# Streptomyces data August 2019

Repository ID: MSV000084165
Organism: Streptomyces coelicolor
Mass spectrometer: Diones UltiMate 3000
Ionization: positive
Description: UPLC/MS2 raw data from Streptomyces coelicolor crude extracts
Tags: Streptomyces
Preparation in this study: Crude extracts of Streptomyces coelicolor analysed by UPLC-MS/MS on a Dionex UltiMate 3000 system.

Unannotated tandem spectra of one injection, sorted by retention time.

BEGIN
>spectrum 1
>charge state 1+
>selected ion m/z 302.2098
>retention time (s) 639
#peak_mz | I(rel)
84.0816 | 228
126.0916 | 999
143.1180 | 92
189.1236 | 28
256.2019 | 274
302.2073 | 133
END

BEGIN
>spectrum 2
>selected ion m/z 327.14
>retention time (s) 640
#peak_mz | I(rel)
70.0662 | 25
84.0818 | 64
86.0975 | 41
107.0497 | 215
136.0759 | 999
156.0822 | 23
221.0919 | 156
254.1185 | 67
299.1400 | 95
END

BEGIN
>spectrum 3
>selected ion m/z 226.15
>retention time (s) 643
#peak_mz | I(rel)
110.0969 | 27
138.0914 | 171
152.0707 | 159
164.1070 | 48
166.0863 | 97
180.1018 | 52
180.1383 | 29
190.0857 | 25
208.0974 | 420
208.1331 | 999
END

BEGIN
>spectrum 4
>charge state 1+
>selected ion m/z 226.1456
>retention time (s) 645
#peak_mz | I(rel)
110.0969 | 18
138.0914 | 102
152.0706 | 86
164.1072 | 31
166.0864 | 54
180.1018 | 24
180.1380 | 18
190.0865 | 13
208.0974 | 241
208.1332 | 541
226.1435 | 999
END

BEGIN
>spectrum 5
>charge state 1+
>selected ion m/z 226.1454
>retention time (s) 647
#peak_mz | I(rel)
110.0969 | 23
137.0834 | 11
138.0913 | 133
152.0706 | 92
164.1071 | 32
166.0863 | 52
180.1017 | 25
180.1380 | 16
190.0860 | 16
208.0971 | 310
208.1330 | 543
226.1434 | 999
END

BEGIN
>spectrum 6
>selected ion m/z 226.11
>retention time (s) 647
#peak_mz | I(rel)
110.0968 | 41
138.0914 | 231
152.0706 | 147
164.1071 | 59
166.0863 | 91
180.1019 | 48
180.1377 | 24
190.0864 | 27
208.0972 | 548
208.1331 | 999
226.1083 | 852
END

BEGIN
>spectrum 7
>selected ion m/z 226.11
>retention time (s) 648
#peak_mz | I(rel)
110.0969 | 52
124.0761 | 19
137.0836 | 23
138.0914 | 259
152.0707 | 137
162.0916 | 21
164.1071 | 65
166.0864 | 93
180.1019 | 47
180.1379 | 26
190.0862 | 43
208.0971 | 645
208.1331 | 902
226.1082 | 999
END

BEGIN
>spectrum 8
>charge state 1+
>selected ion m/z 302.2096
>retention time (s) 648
#peak_mz | I(rel)
84.0816 | 249
86.0971 | 25
126.0916 | 999
143.1181 | 104
189.1234 | 34
256.2018 | 212
302.2075 | 131
END

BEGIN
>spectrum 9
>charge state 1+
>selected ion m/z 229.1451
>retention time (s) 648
#peak_mz | I(rel)
69.0708 | 71
83.0499 | 51
93.0707 | 36
95.0862 | 999
113.0965 | 100
127.0393 | 124
141.0547 | 71
143.0704 | 83
149.0961 | 44
153.0910 | 72
175.1115 | 39
193.1225 | 177
211.1326 | 298
229.1434 | 291
END

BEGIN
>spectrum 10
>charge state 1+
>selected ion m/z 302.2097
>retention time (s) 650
#peak_mz | I(rel)
84.0816 | 251
126.0916 | 999
143.1180 | 101
189.1234 | 38
256.2019 | 205
302.2070 | 132
END

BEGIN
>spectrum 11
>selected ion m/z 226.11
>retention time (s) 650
#peak_mz | I(rel)
110.0968 | 46
137.0835 | 25
138.0914 | 269
152.0706 | 104
162.0914 | 16
164.1072 | 51
166.0865 | 67
180.1019 | 47
180.1378 | 17
190.0865 | 35
208.0971 | 660
208.1330 | 678
226.1079 | 999
END

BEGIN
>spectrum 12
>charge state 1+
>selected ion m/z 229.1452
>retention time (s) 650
#peak_mz | I(rel)
69.0708 | 67
83.0499 | 60
95.0861 | 999
113.0965 | 104
127.0392 | 130
141.0547 | 75
143.0704 | 90
149.0962 | 49
153.0911 | 72
175.1119 | 36
181.0973 | 37
193.1224 | 183
211.1327 | 276
229.1434 | 293
END

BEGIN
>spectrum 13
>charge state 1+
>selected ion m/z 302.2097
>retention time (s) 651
#peak_mz | I(rel)
84.0816 | 239
126.0916 | 999
143.1181 | 99
189.1235 | 27
256.2018 | 197
302.2072 | 131
END

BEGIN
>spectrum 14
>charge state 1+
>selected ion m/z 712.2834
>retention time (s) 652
#peak_mz | I(rel)
98.8665 | 34
100.9294 | 33
126.0553 | 219
138.0551 | 999
168.0657 | 586
186.0769 | 45
200.9917 | 40
204.0858 | 41
213.8829 | 50
276.1069 | 41
377.3628 | 45
419.1664 | 47
END

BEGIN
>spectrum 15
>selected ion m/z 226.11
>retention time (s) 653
#peak_mz | I(rel)
110.0969 | 40
137.0835 | 19
138.0915 | 203
152.0708 | 60
162.0910 | 12
164.1075 | 31
166.0864 | 41
180.1021 | 46
190.0864 | 34
208.0971 | 534
208.1331 | 411
226.1078 | 999
END

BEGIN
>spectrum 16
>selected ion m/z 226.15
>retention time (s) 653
#peak_mz | I(rel)
110.0970 | 63
137.0836 | 38
138.0915 | 364
152.0709 | 103
162.0914 | 24
164.1072 | 62
166.0863 | 57
180.1022 | 79
180.1380 | 28
190.0866 | 58
208.0971 | 999
208.1330 | 716
END

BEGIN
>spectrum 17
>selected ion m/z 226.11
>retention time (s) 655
#peak_mz | I(rel)
110.0968 | 24
137.0837 | 10
138.0915 | 147
152.0708 | 43
164.1071 | 22
166.0867 | 29
180.1021 | 41
180.1215 | 14
180.1384 | 10
190.0863 | 27
208.0971 | 402
208.1330 | 284
226.1077 | 999
END

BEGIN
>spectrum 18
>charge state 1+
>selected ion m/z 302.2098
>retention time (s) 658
#peak_mz | I(rel)
84.0816 | 232
126.0916 | 999
143.1181 | 92
189.1236 | 34
256.2018 | 204
302.2075 | 121
END

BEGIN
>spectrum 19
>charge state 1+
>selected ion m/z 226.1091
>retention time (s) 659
#peak_mz | I(rel)
86.0972 | 10
110.0967 | 16
137.0837 | 9
138.0914 | 122
152.0708 | 25
164.1075 | 16
166.0867 | 10
180.1019 | 31
180.1214 | 38
185.1285 | 23
190.0865 | 21
208.0971 | 345
208.1328 | 159
226.1075 | 999
END

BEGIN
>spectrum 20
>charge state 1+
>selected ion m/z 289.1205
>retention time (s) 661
#peak_mz | I(rel)
86.0970 | 61
130.0651 | 79
131.0687 | 44
170.0964 | 300
180.0807 | 129
188.0707 | 114
198.0917 | 55
210.0913 | 125
216.1020 | 999
226.0858 | 84
253.1543 | 55
271.1653 | 144
272.0919 | 447
289.1188 | 78
END

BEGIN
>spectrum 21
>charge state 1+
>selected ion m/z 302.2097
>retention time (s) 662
#peak_mz | I(rel)
70.0661 | 24
84.0815 | 258
86.0972 | 26
126.0917 | 999
143.1182 | 75
256.2023 | 185
302.2079 | 111
END

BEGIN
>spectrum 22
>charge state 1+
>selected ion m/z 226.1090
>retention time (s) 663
#peak_mz | I(rel)
86.0972 | 25
110.0967 | 20
137.0833 | 8
138.0914 | 120
152.0703 | 8
164.1070 | 10
166.0860 | 7
180.1027 | 26
180.1199 | 20
185.1286 | 53
190.0852 | 18
208.0970 | 346
208.1324 | 82
226.1075 | 999
END

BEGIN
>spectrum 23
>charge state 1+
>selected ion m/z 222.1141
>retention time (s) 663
#peak_mz | I(rel)
69.0345 | 35
70.0660 | 22
82.0659 | 84
105.0700 | 27
110.0603 | 33
148.0764 | 25
152.8347 | 20
162.0910 | 21
176.1075 | 196
178.0635 | 26
178.0861 | 79
186.0915 | 26
204.1022 | 603
222.1126 | 999
END

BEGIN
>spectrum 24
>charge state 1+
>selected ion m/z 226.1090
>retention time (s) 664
#peak_mz | I(rel)
86.0972 | 19
110.0971 | 15
137.0835 | 10
138.0915 | 108
152.0700 | 8
162.0913 | 8
164.1070 | 10
180.1019 | 30
180.1208 | 13
185.1286 | 40
190.0859 | 16
208.0969 | 324
208.1323 | 66
226.1074 | 999
END

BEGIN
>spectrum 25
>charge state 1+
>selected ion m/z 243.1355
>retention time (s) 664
#peak_mz | I(rel)
69.0708 | 58
84.0452 | 270
86.0972 | 695
129.0661 | 425
151.0948 | 26
169.1336 | 55
197.1286 | 999
225.1231 | 227
243.1378 | 22
END

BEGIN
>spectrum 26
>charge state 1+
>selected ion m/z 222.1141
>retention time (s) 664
#peak_mz | I(rel)
82.0658 | 157
105.0337 | 29
105.0703 | 33
110.0605 | 29
148.0753 | 28
154.0862 | 33
162.0911 | 65
166.0857 | 25
176.1073 | 257
178.0626 | 36
178.0862 | 102
186.0915 | 117
204.1020 | 827
222.1124 | 999
END

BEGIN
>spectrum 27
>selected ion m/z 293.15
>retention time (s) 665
#peak_mz | I(rel)
56.0506 | 118
58.0662 | 433
70.0660 | 120
84.0452 | 320
84.0816 | 242
86.0971 | 103
100.0764 | 326
120.0812 | 537
146.0964 | 199
166.0864 | 999
192.1019 | 685
203.1182 | 174
249.1235 | 109
293.1494 | 142
END

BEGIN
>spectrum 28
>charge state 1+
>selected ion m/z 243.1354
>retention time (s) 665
#peak_mz | I(rel)
69.0708 | 53
84.0452 | 260
86.0972 | 683
129.0661 | 433
151.0949 | 27
169.1337 | 61
197.1286 | 999
225.1231 | 214
END

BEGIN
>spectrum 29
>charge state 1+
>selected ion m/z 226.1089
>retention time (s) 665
#peak_mz | I(rel)
86.0972 | 16
110.0969 | 21
138.0914 | 105
152.0703 | 7
162.0914 | 10
164.1071 | 11
180.1017 | 32
185.1287 | 31
190.0859 | 19
208.0968 | 340
208.1319 | 65
226.1074 | 999
END

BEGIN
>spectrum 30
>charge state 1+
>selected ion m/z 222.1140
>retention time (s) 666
#peak_mz | I(rel)
82.0660 | 182
105.0338 | 62
105.0703 | 31
110.0604 | 62
150.0914 | 30
160.0757 | 27
162.0915 | 31
166.0867 | 27
176.1071 | 276
178.0624 | 27
178.0868 | 116
186.0918 | 161
204.1021 | 995
222.1125 | 999
END

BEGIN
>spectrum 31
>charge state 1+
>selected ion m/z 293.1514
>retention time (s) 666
#peak_mz | I(rel)
56.0505 | 78
58.0662 | 391
70.0660 | 90
84.0452 | 266
84.0815 | 208
86.0973 | 100
100.0763 | 339
120.0812 | 469
146.0965 | 178
166.0864 | 999
192.1020 | 611
203.1181 | 171
249.1234 | 76
293.1482 | 148
END

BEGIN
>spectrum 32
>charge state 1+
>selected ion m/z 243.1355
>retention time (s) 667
#peak_mz | I(rel)
69.0708 | 58
84.0452 | 259
86.0972 | 670
129.0661 | 404
169.1337 | 57
197.1285 | 999
225.1231 | 224
END

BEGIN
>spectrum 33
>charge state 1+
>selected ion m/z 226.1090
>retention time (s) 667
#peak_mz | I(rel)
86.0971 | 15
110.0969 | 23
138.0915 | 117
152.0706 | 7
162.0914 | 9
164.1070 | 9
180.1017 | 29
185.1284 | 14
190.0862 | 19
208.0969 | 338
208.1315 | 53
226.1075 | 999
END

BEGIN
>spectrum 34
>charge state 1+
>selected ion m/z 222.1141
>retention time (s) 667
#peak_mz | I(rel)
55.0552 | 39
82.0660 | 193
105.0339 | 54
105.0704 | 49
110.0601 | 50
148.0755 | 49
160.0756 | 40
162.0919 | 44
166.0863 | 49
176.1070 | 298
178.0862 | 121
186.0913 | 133
204.1020 | 999
222.1126 | 736
END

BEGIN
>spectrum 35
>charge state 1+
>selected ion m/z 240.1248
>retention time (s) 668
#peak_mz | I(rel)
69.0344 | 58
154.0864 | 71
162.0915 | 38
176.1073 | 27
177.0659 | 44
194.1178 | 42
204.1020 | 126
222.1125 | 999
240.1230 | 444
END

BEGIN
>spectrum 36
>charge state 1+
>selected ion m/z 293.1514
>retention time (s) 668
#peak_mz | I(rel)
56.0505 | 104
58.0662 | 327
84.0452 | 275
84.0816 | 192
86.0972 | 70
100.0763 | 375
120.0812 | 389
146.0967 | 179
160.1124 | 73
166.0864 | 999
192.1020 | 592
203.1180 | 174
249.1230 | 102
293.1494 | 122
END

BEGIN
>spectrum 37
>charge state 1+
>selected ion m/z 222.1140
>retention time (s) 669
#peak_mz | I(rel)
55.0553 | 36
82.0659 | 187
105.0340 | 52
105.0705 | 38
110.0606 | 47
148.0757 | 53
160.0758 | 41
162.0916 | 37
166.0860 | 43
176.1072 | 287
178.0861 | 136
186.0919 | 123
204.1020 | 999
222.1125 | 664
END

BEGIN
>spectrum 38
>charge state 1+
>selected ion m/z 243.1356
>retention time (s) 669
#peak_mz | I(rel)
69.0708 | 56
84.0452 | 260
86.0972 | 687
129.0661 | 412
141.0658 | 20
169.1336 | 57
197.1285 | 999
225.1233 | 215
END

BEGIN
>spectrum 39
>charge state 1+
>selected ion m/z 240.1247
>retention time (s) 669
#peak_mz | I(rel)
69.0344 | 52
82.0660 | 28
154.0863 | 69
162.0914 | 33
176.1071 | 54
177.0659 | 115
186.0915 | 26
194.0273 | 29
194.1177 | 37
204.1021 | 210
222.0226 | 33
222.1125 | 999
240.1230 | 400
END

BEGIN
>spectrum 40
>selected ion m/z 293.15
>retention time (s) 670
#peak_mz | I(rel)
56.0505 | 99
58.0662 | 314
70.0661 | 91
84.0452 | 237
84.0815 | 235
86.0970 | 108
100.0764 | 340
120.0812 | 426
146.0967 | 194
166.0863 | 999
192.1020 | 633
203.1183 | 175
249.1232 | 105
293.1498 | 165
END

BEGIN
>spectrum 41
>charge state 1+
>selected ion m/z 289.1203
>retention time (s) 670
#peak_mz | I(rel)
130.0654 | 53
170.0965 | 240
180.0805 | 92
188.0710 | 109
198.0913 | 50
207.1495 | 60
210.0912 | 110
212.0712 | 58
216.1021 | 999
226.0852 | 87
253.1548 | 77
271.1647 | 154
272.0918 | 468
289.1186 | 86
END

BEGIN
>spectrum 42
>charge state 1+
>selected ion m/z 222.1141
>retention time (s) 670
#peak_mz | I(rel)
55.0552 | 40
82.0660 | 190
105.0339 | 53
110.0604 | 40
148.0757 | 51
160.0756 | 54
162.0912 | 36
164.0708 | 60
166.0862 | 37
176.1070 | 298
178.0864 | 131
186.0912 | 149
204.1021 | 999
222.1126 | 683
END

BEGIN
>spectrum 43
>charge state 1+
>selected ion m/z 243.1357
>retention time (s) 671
#peak_mz | I(rel)
69.0708 | 57
84.0452 | 243
86.0972 | 657
129.0661 | 415
141.0660 | 20
169.1336 | 58
197.1286 | 999
225.1233 | 217
END

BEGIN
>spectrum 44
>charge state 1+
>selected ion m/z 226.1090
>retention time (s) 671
#peak_mz | I(rel)
86.0968 | 9
110.0970 | 19
138.0914 | 111
162.0916 | 8
164.1073 | 9
180.1021 | 31
190.0867 | 15
208.0969 | 346
208.1308 | 46
226.1074 | 999
END

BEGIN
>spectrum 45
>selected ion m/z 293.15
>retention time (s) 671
#peak_mz | I(rel)
56.0507 | 102
58.0662 | 331
70.0663 | 118
84.0453 | 273
84.0816 | 230
86.0973 | 202
100.0764 | 350
120.0811 | 493
146.0967 | 180
166.0864 | 999
192.1022 | 645
203.1176 | 168
249.1250 | 85
293.1496 | 163
END

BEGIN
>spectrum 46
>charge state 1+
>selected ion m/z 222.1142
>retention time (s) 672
#peak_mz | I(rel)
55.0553 | 21
82.0660 | 188
105.0340 | 68
105.0702 | 21
110.0602 | 32
148.0759 | 74
150.0913 | 22
164.0710 | 122
166.0865 | 56
176.1071 | 349
178.0864 | 102
186.0913 | 137
204.1021 | 999
222.1127 | 705
END

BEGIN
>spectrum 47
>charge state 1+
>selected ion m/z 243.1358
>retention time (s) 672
#peak_mz | I(rel)
69.0708 | 54
84.0452 | 265
86.0972 | 699
129.0661 | 411
169.1337 | 60
197.1285 | 999
225.1233 | 217
END

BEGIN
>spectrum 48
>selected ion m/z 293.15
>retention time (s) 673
#peak_mz | I(rel)
58.0661 | 460
70.0660 | 148
72.0816 | 74
84.0452 | 339
84.0817 | 308
86.0972 | 311
100.0765 | 436
120.0812 | 545
146.0966 | 185
166.0864 | 999
192.1016 | 712
203.1184 | 162
249.1243 | 111
293.1507 | 200
END

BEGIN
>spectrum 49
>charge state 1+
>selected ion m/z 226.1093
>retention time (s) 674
#peak_mz | I(rel)
110.0968 | 17
138.0914 | 110
162.0912 | 21
164.1070 | 11
180.1019 | 30
190.0862 | 13
208.0969 | 343
208.1311 | 49
226.1074 | 999
END

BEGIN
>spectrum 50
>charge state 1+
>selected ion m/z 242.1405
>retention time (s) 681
#peak_mz | I(rel)
150.0915 | 999
164.1069 | 34
178.1234 | 26
180.1019 | 20
188.1073 | 53
206.1177 | 420
224.1282 | 944
242.1394 | 91
END

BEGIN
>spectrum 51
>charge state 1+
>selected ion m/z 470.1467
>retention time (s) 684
#peak_mz | I(rel)
70.0661 | 28
120.0446 | 56
176.0568 | 90
295.0938 | 999
295.1272 | 32
313.1043 | 250
341.0991 | 111
END

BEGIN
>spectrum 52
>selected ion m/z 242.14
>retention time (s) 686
#peak_mz | I(rel)
150.0915 | 999
164.1071 | 30
180.1020 | 28
188.1070 | 64
206.1177 | 412
224.1283 | 940
242.1392 | 82
END

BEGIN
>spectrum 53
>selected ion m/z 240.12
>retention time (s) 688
#peak_mz | I(rel)
69.0345 | 76
154.0864 | 127
162.0913 | 143
166.0866 | 32
181.0759 | 49
194.0271 | 301
194.1176 | 58
204.0115 | 216
204.1021 | 24
222.0219 | 319
222.1124 | 999
240.1231 | 914
END

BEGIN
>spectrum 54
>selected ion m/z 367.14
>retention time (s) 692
#peak_mz | I(rel)
70.0659 | 74
84.0814 | 29
86.0973 | 22
130.0501 | 29
136.0762 | 57
178.0867 | 122
189.1152 | 52
204.1020 | 999
205.1101 | 31
220.0800 | 20
238.0898 | 360
END

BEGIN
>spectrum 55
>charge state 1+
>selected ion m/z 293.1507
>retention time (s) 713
#peak_mz | I(rel)
56.0505 | 123
58.0662 | 317
70.0661 | 132
84.0452 | 266
84.0814 | 203
100.0763 | 313
120.0811 | 410
146.0966 | 180
160.1131 | 51
166.0865 | 999
192.1019 | 609
203.1186 | 132
249.1240 | 131
293.1500 | 48
END

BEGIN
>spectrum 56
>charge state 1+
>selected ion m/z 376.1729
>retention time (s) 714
#peak_mz | I(rel)
60.0454 | 156
70.0661 | 117
86.0972 | 732
88.0401 | 999
102.0555 | 169
112.0397 | 266
130.0503 | 120
132.1022 | 488
187.1076 | 139
201.1234 | 410
212.0913 | 162
227.0661 | 241
230.1021 | 129
247.1286 | 235
END

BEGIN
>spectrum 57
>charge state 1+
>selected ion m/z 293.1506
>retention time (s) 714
#peak_mz | I(rel)
56.0505 | 48
58.0661 | 336
70.0662 | 123
82.0660 | 53
84.0452 | 287
84.0816 | 245
100.0765 | 313
120.0812 | 514
146.0965 | 232
166.0864 | 999
192.1021 | 586
203.1179 | 219
249.1240 | 153
293.1515 | 120
END

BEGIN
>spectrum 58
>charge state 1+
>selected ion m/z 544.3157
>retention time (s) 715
#peak_mz | I(rel)
70.0661 | 999
74.0092 | 33
211.1446 | 48
228.1707 | 45
270.1805 | 367
275.1388 | 908
294.8972 | 31
END

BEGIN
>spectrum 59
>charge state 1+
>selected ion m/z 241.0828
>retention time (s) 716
#peak_mz | I(rel)
138.0187 | 39
162.0551 | 999
180.0656 | 185
206.0450 | 24
224.0555 | 156
END

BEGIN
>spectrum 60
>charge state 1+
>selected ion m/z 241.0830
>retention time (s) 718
#peak_mz | I(rel)
70.0660 | 21
87.0447 | 28
138.0186 | 34
162.0550 | 999
180.0656 | 190
206.0449 | 30
224.0555 | 140
END

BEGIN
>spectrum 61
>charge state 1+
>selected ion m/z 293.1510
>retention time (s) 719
#peak_mz | I(rel)
56.0506 | 85
58.0662 | 320
70.0662 | 83
82.0657 | 31
84.0451 | 243
84.0817 | 148
100.0764 | 274
120.0812 | 405
146.0962 | 154
166.0865 | 999
192.1022 | 571
203.1181 | 175
249.1224 | 44
293.1477 | 153
END

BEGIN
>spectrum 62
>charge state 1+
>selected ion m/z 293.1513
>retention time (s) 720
#peak_mz | I(rel)
56.0506 | 62
58.0662 | 301
70.0660 | 135
84.0451 | 258
84.0816 | 185
86.0973 | 112
100.0764 | 255
120.0811 | 372
146.0969 | 142
166.0864 | 999
192.1018 | 460
203.1182 | 171
249.1247 | 46
293.1501 | 129
END

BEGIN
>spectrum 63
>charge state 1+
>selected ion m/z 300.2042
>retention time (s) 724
#peak_mz | I(rel)
70.0661 | 75
72.0817 | 209
85.0293 | 112
86.0972 | 140
89.0605 | 999
98.0971 | 71
116.0710 | 327
120.0448 | 212
133.0861 | 599
138.0551 | 121
169.1703 | 102
177.1122 | 136
197.1656 | 84
283.1752 | 185
END

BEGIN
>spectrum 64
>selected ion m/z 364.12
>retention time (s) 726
#peak_mz | I(rel)
57.0344 | 41
69.0344 | 97
70.0660 | 104
72.0814 | 25
84.0815 | 39
86.0974 | 27
99.0448 | 101
120.0809 | 25
129.1024 | 25
208.1342 | 35
230.0561 | 999
251.1336 | 24
328.0950 | 23
346.1033 | 169
END

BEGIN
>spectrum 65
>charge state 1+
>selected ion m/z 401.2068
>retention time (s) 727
#peak_mz | I(rel)
70.0661 | 978
72.0817 | 28
84.0817 | 30
86.0971 | 35
116.0712 | 36
129.1025 | 66
145.0612 | 39
155.0818 | 34
173.0558 | 61
183.1497 | 32
224.1034 | 250
229.1547 | 999
252.0983 | 102
270.1082 | 65
END

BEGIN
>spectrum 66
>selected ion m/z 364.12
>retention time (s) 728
#peak_mz | I(rel)
57.0345 | 42
69.0344 | 68
70.0662 | 29
71.0501 | 27
75.0451 | 23
81.0344 | 38
99.0446 | 72
117.0551 | 20
230.0561 | 999
346.1031 | 166
END

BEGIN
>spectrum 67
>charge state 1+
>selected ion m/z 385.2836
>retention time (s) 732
#peak_mz | I(rel)
70.0661 | 212
84.0816 | 215
86.0973 | 266
96.0815 | 476
113.1078 | 504
141.1023 | 999
195.1499 | 264
204.1023 | 175
209.1650 | 908
226.1910 | 302
237.1600 | 231
254.1867 | 107
368.2549 | 662
385.2795 | 397
END

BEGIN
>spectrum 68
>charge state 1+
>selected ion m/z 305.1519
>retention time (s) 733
#peak_mz | I(rel)
70.0661 | 205
84.0816 | 76
112.0762 | 999
162.0915 | 25
208.0969 | 193
259.1441 | 67
287.1393 | 30
305.1497 | 210
END

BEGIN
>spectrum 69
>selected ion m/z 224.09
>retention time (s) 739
#peak_mz | I(rel)
160.0759 | 121
178.0864 | 999
188.0707 | 732
206.0814 | 176
224.0920 | 149
END

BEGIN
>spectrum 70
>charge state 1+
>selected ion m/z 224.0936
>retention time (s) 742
#peak_mz | I(rel)
160.0758 | 121
178.0864 | 999
188.0707 | 728
206.0813 | 165
224.0918 | 142
END

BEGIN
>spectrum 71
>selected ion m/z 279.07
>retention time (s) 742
#peak_mz | I(rel)
70.0661 | 22
86.0973 | 20
149.0242 | 45
164.0454 | 117
180.0404 | 100
205.0727 | 51
208.0355 | 207
233.0670 | 999
261.0620 | 129
279.0720 | 395
END

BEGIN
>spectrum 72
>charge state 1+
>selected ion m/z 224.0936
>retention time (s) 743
#peak_mz | I(rel)
160.0757 | 120
178.0863 | 999
188.0706 | 728
206.0813 | 172
224.0918 | 144
END

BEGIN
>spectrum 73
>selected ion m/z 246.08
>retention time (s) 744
#peak_mz | I(rel)
70.0661 | 27
72.0817 | 83
118.0866 | 25
200.0685 | 391
228.0632 | 999
END

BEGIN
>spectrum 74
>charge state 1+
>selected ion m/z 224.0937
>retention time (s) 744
#peak_mz | I(rel)
160.0757 | 123
178.0863 | 999
188.0706 | 744
206.0813 | 163
224.0919 | 148
END

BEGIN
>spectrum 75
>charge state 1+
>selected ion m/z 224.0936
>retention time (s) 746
#peak_mz | I(rel)
160.0757 | 123
178.0863 | 999
188.0706 | 703
206.0812 | 182
224.0918 | 140
END

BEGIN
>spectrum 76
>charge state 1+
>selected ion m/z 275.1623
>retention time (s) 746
#peak_mz | I(rel)
70.0661 | 237
74.0610 | 674
84.0817 | 22
86.0972 | 999
116.0710 | 316
126.0554 | 57
132.1021 | 757
144.0655 | 228
END

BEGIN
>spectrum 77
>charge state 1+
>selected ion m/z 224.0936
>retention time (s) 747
#peak_mz | I(rel)
160.0758 | 121
178.0864 | 999
188.0707 | 748
206.0813 | 187
224.0919 | 156
END

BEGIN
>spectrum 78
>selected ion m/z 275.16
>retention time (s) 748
#peak_mz | I(rel)
70.0661 | 219
74.0610 | 711
86.0973 | 999
116.0711 | 319
132.1022 | 773
144.0659 | 200
END

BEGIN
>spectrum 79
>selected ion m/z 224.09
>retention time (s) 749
#peak_mz | I(rel)
160.0757 | 123
178.0864 | 999
188.0707 | 772
206.0813 | 182
206.1159 | 31
224.0922 | 137
END

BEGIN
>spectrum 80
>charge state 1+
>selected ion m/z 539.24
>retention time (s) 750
#peak_mz | I(rel)
51.0785 | 57
54.9969 | 51
70.0663 | 68
103.9702 | 73
130.0500 | 91
136.0758 | 999
217.0829 | 299
245.0781 | 398
263.1794 | 73
279.0984 | 299
351.1796 | 69
END

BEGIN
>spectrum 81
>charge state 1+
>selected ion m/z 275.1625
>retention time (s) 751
#peak_mz | I(rel)
70.0662 | 203
74.0610 | 744
86.0972 | 999
116.0711 | 298
126.0558 | 26
132.1022 | 779
144.0654 | 203
END

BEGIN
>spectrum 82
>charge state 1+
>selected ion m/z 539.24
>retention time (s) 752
#peak_mz | I(rel)
60.9795 | 59
136.0760 | 999
212.8027 | 64
214.0648 | 75
217.0823 | 283
245.0776 | 355
262.0710 | 87
279.0979 | 400
380.1467 | 71
END

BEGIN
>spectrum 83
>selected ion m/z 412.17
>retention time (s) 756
#peak_mz | I(rel)
70.0661 | 98
72.0818 | 36
75.0679 | 24
84.0589 | 25
84.0817 | 42
86.0973 | 46
129.1025 | 25
152.0327 | 26
170.0430 | 156
281.0750 | 57
299.0851 | 999
324.8878 | 25
339.0658 | 24
412.1697 | 313
END

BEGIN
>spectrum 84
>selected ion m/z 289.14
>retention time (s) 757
#peak_mz | I(rel)
69.0709 | 61
86.0972 | 999
101.0241 | 47
112.0399 | 26
130.0500 | 81
132.1021 | 458
140.0346 | 62
143.1181 | 184
157.0610 | 113
158.0451 | 75
225.1235 | 118
END

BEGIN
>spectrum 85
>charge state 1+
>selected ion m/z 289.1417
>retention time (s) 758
#peak_mz | I(rel)
69.0708 | 42
86.0972 | 999
101.0240 | 58
112.0397 | 22
130.0505 | 57
132.1021 | 485
140.0341 | 83
143.1180 | 168
157.0610 | 95
158.0446 | 109
225.1235 | 139
END

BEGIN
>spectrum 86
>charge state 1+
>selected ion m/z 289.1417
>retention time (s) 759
#peak_mz | I(rel)
69.0708 | 20
86.0972 | 999
101.0240 | 71
112.0399 | 24
130.0502 | 83
132.1021 | 513
140.0349 | 70
143.1181 | 162
157.0607 | 101
158.0448 | 116
189.1243 | 51
225.1233 | 182
END

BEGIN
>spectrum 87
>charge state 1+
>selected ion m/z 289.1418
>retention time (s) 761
#peak_mz | I(rel)
72.0818 | 25
84.0814 | 21
86.0972 | 999
101.0239 | 68
112.0402 | 22
130.0500 | 71
132.1021 | 486
140.0346 | 73
143.1180 | 159
157.0610 | 93
158.0450 | 115
189.1228 | 25
225.1239 | 154
243.1709 | 52
END

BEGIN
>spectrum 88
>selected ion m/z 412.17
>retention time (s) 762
#peak_mz | I(rel)
70.0659 | 84
72.0817 | 23
84.0815 | 45
86.0972 | 44
129.1023 | 38
170.0426 | 141
253.0798 | 27
281.0742 | 112
299.0847 | 999
299.1165 | 46
412.1705 | 357
END

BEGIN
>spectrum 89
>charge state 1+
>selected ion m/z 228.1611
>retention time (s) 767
#peak_mz | I(rel)
55.0553 | 168
70.0659 | 26
96.0811 | 25
97.0893 | 97
110.0968 | 127
122.0968 | 57
126.0914 | 73
128.9510 | 25
138.0914 | 93
163.9407 | 87
181.9505 | 78
192.1384 | 34
210.1491 | 317
228.1597 | 999
END

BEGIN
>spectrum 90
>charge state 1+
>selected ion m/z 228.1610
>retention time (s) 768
#peak_mz | I(rel)
55.0555 | 136
55.0576 | 23
97.0892 | 98
110.0966 | 121
122.0966 | 42
126.0918 | 35
128.9511 | 33
138.0914 | 127
156.1015 | 25
163.9402 | 107
181.9507 | 124
192.1388 | 69
210.1495 | 225
228.1595 | 999
END

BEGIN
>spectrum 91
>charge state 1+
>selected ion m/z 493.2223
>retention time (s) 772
#peak_mz | I(rel)
70.0660 | 74
84.0818 | 31
85.1135 | 24
116.0711 | 28
157.0309 | 27
236.0917 | 99
353.1497 | 163
371.1599 | 598
371.2005 | 38
389.1707 | 999
389.2206 | 47
457.1996 | 35
END
